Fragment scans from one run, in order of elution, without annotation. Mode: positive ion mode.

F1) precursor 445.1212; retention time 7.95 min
#mass,rel_int
443.3259,10
431.0917,9
429.0961,21
360.0288,26
359.0292,100
342.9977,14
341.0201,19
268.9801,11
226.0421,15
225.0436,37
207.0295,9
167.0560,22
149.0463,31
147.0638,14

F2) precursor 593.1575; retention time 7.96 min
#mass,rel_int
591.3018,12
418.9981,20
357.0687,32
356.0736,48
355.0711,100
299.0627,34
287.0036,16
285.0091,26
281.0521,17
268.9764,16
266.9979,26
239.0979,46
167.0553,21
149.0445,25

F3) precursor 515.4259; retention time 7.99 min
#mass,rel_int
513.2308,15
470.2015,13
368.7874,28
368.2864,60
360.2879,22
359.7794,84
359.2841,100
351.2844,11
350.7829,21
288.0428,11
233.1401,12
225.0728,11
215.1333,11
114.9521,14

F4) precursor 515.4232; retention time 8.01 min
#mass,rel_int
506.4222,18
472.2407,17
441.2172,17
368.7940,25
368.2842,43
359.7755,33
359.2831,100
350.7751,41
350.4002,16
233.1278,22
205.1115,17
171.0243,16
133.0842,24
123.0426,37

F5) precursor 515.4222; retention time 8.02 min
#mass,rel_int
377.2899,25
369.7915,25
369.2928,27
368.7815,69
368.2867,100
359.7830,44
359.2854,72
341.1364,24
325.1451,26
271.1016,24
212.1460,32
194.1301,24
193.0921,25
170.0228,26

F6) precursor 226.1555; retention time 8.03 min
#mass,rel_int
222.1387,12
221.1483,100
212.1423,65
207.0396,14
203.1385,46
197.0691,12
181.0423,15
176.1216,14
155.9787,12
143.9603,32
113.0540,13
113.0282,24
105.0304,13
101.9486,21

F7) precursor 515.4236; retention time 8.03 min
#mass,rel_int
512.8348,14
475.4037,18
368.7809,15
368.2880,100
359.7862,67
359.2815,54
350.1201,24
209.0744,27
173.8123,14
153.0498,17
149.0654,14
139.1122,16
105.0365,18
89.0576,28

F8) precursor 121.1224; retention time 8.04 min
#mass,rel_int
113.9623,46
107.0216,88
101.0435,50
100.0116,98
98.0321,30
98.0054,55
97.0293,84
89.0149,96
88.0229,100
80.0062,88
78.9302,98
77.0270,54

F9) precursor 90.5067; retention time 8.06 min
#mass,rel_int
89.0008,18
88.0246,53
88.0038,100
87.0031,90
85.0973,9
85.0462,20
84.9971,24
84.9831,16
79.9963,23
79.0179,18
78.9990,11
77.9988,22

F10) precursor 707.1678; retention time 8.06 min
#mass,rel_int
622.0349,70
538.9410,47
372.1041,100
370.8096,43
359.0390,44
356.0701,50
342.0179,66
283.0427,45
246.0963,42
241.9440,53
225.9264,47
224.0704,51
156.0247,50
117.0890,95

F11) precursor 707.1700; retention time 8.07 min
#mass,rel_int
707.1659,100
664.0691,14
622.0369,12
419.1408,9
371.0920,11
365.1405,17
338.1110,13
298.1102,9
298.0887,11
225.0481,11
133.0833,10
132.0571,9
127.1103,9
89.0594,9

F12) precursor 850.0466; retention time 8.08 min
#mass,rel_int
808.9961,17
808.0019,100
807.8610,6
675.9835,12
319.9360,9
247.9368,10
246.9258,7
245.9372,15
243.9418,8
236.9581,14
234.9600,6
228.9105,10
227.9255,6
165.9414,9

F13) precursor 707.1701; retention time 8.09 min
#mass,rel_int
707.1700,100
703.6830,9
633.5859,8
604.3199,8
601.8347,9
579.9891,13
459.3851,8
373.0965,23
365.1403,10
359.0298,12
345.0347,7
337.1049,13
300.0683,8
117.0910,11

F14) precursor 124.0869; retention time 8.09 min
#mass,rel_int
124.0855,100
116.9701,5
115.9642,10
110.9459,8
107.0623,9
84.9470,10
83.0594,9
76.0880,10

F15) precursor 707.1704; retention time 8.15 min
#mass,rel_int
707.1693,100
705.4848,8
589.2795,9
431.0809,9
430.0914,9
373.0987,11
371.1034,10
298.0786,8
241.9473,10
229.0466,7
225.0470,7
219.0428,7
209.0330,10
175.1327,9

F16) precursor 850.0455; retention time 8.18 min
#mass,rel_int
850.0501,15
809.0128,15
808.0010,100
675.9882,9
543.9615,5
337.1119,4
319.9366,9
256.9652,4
245.9369,9
243.9393,5
232.9166,4
227.9204,4
149.1301,5
117.0933,5

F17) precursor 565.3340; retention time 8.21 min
#mass,rel_int
565.3361,100
562.3912,15
328.3379,8
310.3066,35
309.3293,11
299.3068,36
298.1443,8
282.2774,65
175.0178,8
155.0447,9
140.8946,7
124.0861,7
109.0989,8
107.0858,10

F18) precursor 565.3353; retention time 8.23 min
#mass,rel_int
565.3366,100
327.3419,25
310.3149,21
309.3271,19
301.2775,6
299.3046,45
283.2843,8
283.2608,6
282.2822,49
281.2880,10
273.8437,5
268.9630,5
193.1044,5
132.9937,6

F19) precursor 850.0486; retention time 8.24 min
#mass,rel_int
809.0003,18
808.0014,100
807.9326,7
675.9796,14
655.9732,5
543.9686,5
371.0960,4
340.9235,4
319.9346,5
245.9360,8
227.9240,5
225.9326,9
207.0299,4
164.9591,5

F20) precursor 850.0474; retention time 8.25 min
#mass,rel_int
850.0500,6
810.0099,3
809.0092,11
807.9999,100
807.8932,4
675.9829,11
563.9656,6
543.9637,4
248.9157,6
245.9355,9
243.9436,5
228.9090,6
227.9274,7
137.1076,4

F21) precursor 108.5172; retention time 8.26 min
#mass,rel_int
105.0139,19
100.9926,10
99.1087,5
98.0150,7
97.0280,8
97.0099,34
96.0093,100
95.0311,8
92.0087,10
88.0382,10
88.0059,24
87.0038,48
86.0068,10
77.9973,24

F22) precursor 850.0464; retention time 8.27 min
#mass,rel_int
850.0440,7
809.0056,11
807.9987,100
675.9759,18
347.9574,5
283.2662,11
265.2565,6
246.9176,6
245.9388,14
232.9302,5
227.9253,12
223.0667,5
185.9479,6
132.9941,5

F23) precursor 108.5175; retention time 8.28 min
#mass,rel_int
106.0149,22
98.0060,12
96.0097,84
88.0064,30
87.0036,100
82.0568,11
81.9989,10
79.9956,11
77.9972,6

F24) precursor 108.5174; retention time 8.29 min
#mass,rel_int
105.0141,5
104.0161,5
101.0098,9
99.0144,5
98.0100,7
97.0084,5
96.0093,52
94.0110,5
90.9039,8
89.0016,5
88.0072,5
87.0037,100
77.9986,22
76.9323,5

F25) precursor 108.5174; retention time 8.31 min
#mass,rel_int
106.0152,12
105.0152,17
100.9418,5
99.9491,9
98.0141,5
97.0112,16
96.0105,50
93.0015,7
88.0038,15
87.0037,100
84.9521,5
83.9949,6
77.9985,14
77.0022,6

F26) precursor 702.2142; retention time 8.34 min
#mass,rel_int
699.4243,44
429.0837,73
372.1028,46
371.1019,77
359.0258,58
355.0752,92
300.0642,63
299.0623,94
285.0094,82
281.0521,100
267.0025,69
225.0423,54
223.0622,34
207.0316,56

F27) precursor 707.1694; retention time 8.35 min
#mass,rel_int
707.1692,100
431.0915,8
373.0932,13
372.1149,6
371.0981,18
359.0386,6
357.0661,5
300.0598,10
299.0625,7
297.0804,6
269.0030,8
250.9818,6
227.0412,7
225.0397,8

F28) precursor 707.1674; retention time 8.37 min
#mass,rel_int
707.1713,100
505.1040,8
372.1037,18
371.1017,17
365.1364,8
356.0684,8
355.0709,7
299.0635,18
227.0396,7
225.0421,10
209.0167,8
207.0321,20
190.9999,17
147.0656,7

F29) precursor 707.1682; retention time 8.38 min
#mass,rel_int
707.1749,100
579.9818,16
431.0898,13
372.1028,6
357.0697,23
355.0769,13
301.0602,11
285.0114,6
283.0525,6
266.9941,8
225.0631,6
207.0305,9
167.0528,6
149.0450,7

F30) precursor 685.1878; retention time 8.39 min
#mass,rel_int
447.1310,36
445.1138,57
429.0851,86
372.1045,37
371.1005,88
359.0342,69
355.0699,60
299.0597,36
297.0880,44
285.0092,65
225.0424,56
223.0630,100
207.0302,67
147.0660,36

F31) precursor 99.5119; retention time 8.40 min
#mass,rel_int
98.0079,19
97.0095,100
96.0095,35
89.0018,18
88.0217,8
88.0034,51
87.0045,33
83.9977,4
79.9968,6
79.0195,6
78.9971,5
77.9979,6

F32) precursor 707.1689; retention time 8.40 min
#mass,rel_int
707.1688,100
431.0876,6
373.1046,17
372.1049,10
356.0730,13
355.0710,6
301.0596,8
300.0689,8
283.0446,7
266.9990,8
227.0403,7
225.0457,16
223.0664,10
207.0337,9

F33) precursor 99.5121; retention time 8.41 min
#mass,rel_int
98.0067,36
97.0082,83
96.0096,19
93.9987,4
93.0018,4
89.0014,18
88.0033,100
87.0038,16
78.9979,5
77.9977,5

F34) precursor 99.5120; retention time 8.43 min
#mass,rel_int
98.0066,18
97.0098,100
89.0014,21
88.0247,6
88.0036,78
83.9979,15
82.9571,6
80.9393,5
79.9944,8
79.0008,16
76.0141,7

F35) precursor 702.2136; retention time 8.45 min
#mass,rel_int
445.1213,48
430.0925,34
429.0898,86
373.1004,33
372.1072,48
371.1027,98
359.0309,37
355.0713,100
299.0634,76
297.0854,34
285.0089,61
266.9981,40
225.0428,75
223.0655,74

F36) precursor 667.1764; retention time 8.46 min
#mass,rel_int
430.0880,37
429.0906,80
360.0263,40
359.0299,100
356.0722,26
355.0718,40
341.0178,27
299.0625,23
285.0115,30
239.0968,36
225.0420,45
207.0314,30
147.0651,29
91.0562,27

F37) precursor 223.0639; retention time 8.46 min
#mass,rel_int
223.0612,63
210.0098,48
209.9663,28
209.0112,100
208.0414,25
207.0366,99
196.9744,39
192.9095,40
190.9970,72
178.0638,30
177.9808,26
154.8946,25
132.9251,27
114.8775,22

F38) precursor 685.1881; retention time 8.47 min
#mass,rel_int
445.1209,38
429.0904,82
372.1040,42
371.1025,76
359.0287,57
355.0699,99
299.0634,44
297.0826,33
285.0119,68
267.0014,34
225.0437,100
223.0653,95
207.0310,32
149.0454,37

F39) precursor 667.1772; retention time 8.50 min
#mass,rel_int
431.0907,23
430.0915,36
429.0892,85
360.0284,30
359.0309,100
355.0705,42
341.0199,22
324.9867,18
299.0614,18
285.0091,19
239.0947,35
225.0443,43
167.0562,20
149.0453,23

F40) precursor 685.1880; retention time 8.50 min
#mass,rel_int
430.0897,45
429.0900,86
372.1065,30
371.1017,77
359.0292,73
355.0698,100
299.0634,66
285.0097,50
281.0531,26
266.9986,63
225.0443,69
223.0647,70
207.0324,31
149.0446,34

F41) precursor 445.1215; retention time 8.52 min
#mass,rel_int
443.3186,15
362.0301,13
361.0218,20
360.0237,24
359.0298,100
343.0018,12
299.0665,12
225.0471,28
207.0313,21
201.0704,11
167.0546,27
149.0446,35
137.0108,16
123.0411,12

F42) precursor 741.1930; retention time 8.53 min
#mass,rel_int
505.1086,47
429.0966,55
415.0384,94
359.0315,95
355.0699,88
300.0661,85
299.0658,100
281.0484,97
267.0052,48
240.1019,46
225.0433,89
221.1688,46
167.0565,59
149.0441,55

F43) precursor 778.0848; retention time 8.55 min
#mass,rel_int
737.0537,7
736.0352,10
694.9996,14
693.9918,100
561.9816,14
445.1266,9
429.9562,7
429.0879,10
409.9569,7
371.1069,8
356.0773,8
355.0732,13
223.0658,11
182.9676,7

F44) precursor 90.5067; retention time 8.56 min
#mass,rel_int
88.0038,100
87.0044,73
83.9960,51
78.9911,30

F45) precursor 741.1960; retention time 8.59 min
#mass,rel_int
429.0875,46
415.0312,36
355.0728,51
344.9738,29
326.9701,33
301.0547,30
299.0603,100
281.0513,41
250.9700,29
239.0935,54
225.0403,47
167.0582,31
149.0446,42
147.0660,39

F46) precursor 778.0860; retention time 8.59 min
#mass,rel_int
736.0322,15
694.9922,30
693.9919,100
446.1237,8
371.1011,15
355.0708,13
299.0577,13
285.0106,16
282.0515,9
266.9979,12
250.9746,9
225.0411,17
223.0627,13
207.0292,8

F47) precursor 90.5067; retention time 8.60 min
#mass,rel_int
88.0228,100
88.0032,87
87.0048,40
84.9464,33
82.9978,20
79.0175,32
78.9974,48
77.0069,16
76.0168,12

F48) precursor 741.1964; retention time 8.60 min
#mass,rel_int
430.0912,17
429.0890,36
415.0332,17
359.0347,28
326.9734,15
301.0633,18
299.0634,100
285.0026,16
241.0986,16
239.0926,19
225.0399,28
207.0325,16
167.0560,24
149.0465,15

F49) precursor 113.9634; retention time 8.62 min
#mass,rel_int
113.9642,100
109.0121,17
108.0105,34
104.0093,19
102.9513,16
99.0066,52
98.9759,22
92.9471,27
90.0002,16
89.0032,18
88.0095,20
81.9947,17
81.0579,14
80.9957,25

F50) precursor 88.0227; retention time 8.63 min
#mass,rel_int
85.6437,49
77.9986,100
75.9333,86

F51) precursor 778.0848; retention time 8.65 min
#mass,rel_int
736.0377,20
694.9885,20
693.9904,100
561.9725,20
446.1159,9
445.1190,16
430.0896,8
372.1039,13
371.0975,18
359.0317,24
355.0701,39
299.0605,39
281.0532,11
225.0427,15

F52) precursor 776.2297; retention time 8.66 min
#mass,rel_int
736.0547,13
694.9997,14
693.9937,100
429.0891,19
371.1002,24
359.0292,20
355.0703,35
300.0609,12
299.0658,14
297.0826,13
225.0427,21
223.0642,18
207.0301,25
149.0466,16

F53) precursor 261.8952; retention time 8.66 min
#mass,rel_int
261.8971,100
243.8868,44
243.1297,48
240.1497,48
237.8925,69
231.9025,54
231.8683,49
228.8916,79
215.8940,42
164.0802,52
159.0854,48
159.0380,42
156.9002,51
142.0780,51

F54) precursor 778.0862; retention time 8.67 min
#mass,rel_int
694.9868,11
693.9921,100
561.9777,18
430.0873,12
372.1036,15
371.1004,25
355.0734,31
299.0625,26
297.0854,25
285.0095,20
281.0618,13
265.0208,12
225.0448,15
223.0662,23

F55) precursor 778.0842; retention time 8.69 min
#mass,rel_int
736.0343,45
695.0018,24
693.9885,100
561.9592,15
445.1229,12
371.1047,25
359.0265,13
357.0724,13
355.0683,27
299.0702,16
297.0838,22
285.0125,33
267.0055,14
223.0578,17

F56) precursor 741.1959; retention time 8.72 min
#mass,rel_int
429.0912,16
415.0398,21
359.0268,28
355.0701,14
344.9751,16
300.0585,16
299.0640,100
283.0253,17
281.0548,33
266.9996,13
225.0431,24
221.0853,26
207.0328,15
149.0463,16

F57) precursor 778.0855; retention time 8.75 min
#mass,rel_int
736.0410,28
694.9937,18
693.9967,100
429.9570,15
371.1008,35
355.0685,36
317.9352,20
299.0639,32
285.0097,41
281.0502,21
243.9447,18
225.0419,18
223.0662,24
207.0333,29

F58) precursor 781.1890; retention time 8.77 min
#mass,rel_int
781.1890,48
736.0387,23
694.9939,15
693.9904,100
561.9737,16
373.0990,23
359.0269,11
317.9340,9
300.0630,12
299.0607,18
246.9371,10
243.9401,13
225.0446,15
207.0333,17

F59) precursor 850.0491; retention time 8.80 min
#mass,rel_int
850.0569,9
808.9938,16
808.0010,100
675.9796,21
371.1031,9
355.0746,10
299.0677,11
285.0132,13
283.2636,7
245.9411,7
228.9113,15
227.9262,13
175.9896,9
164.9567,8

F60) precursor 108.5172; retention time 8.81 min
#mass,rel_int
106.0136,14
105.0136,4
101.9210,10
98.9504,11
97.9993,10
96.0084,96
90.9029,8
88.0029,19
87.0033,100
85.0211,11

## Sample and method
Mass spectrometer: maXis
Run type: blank
Title: CMI - UVA Fecal Metabolomics 10.11.2018
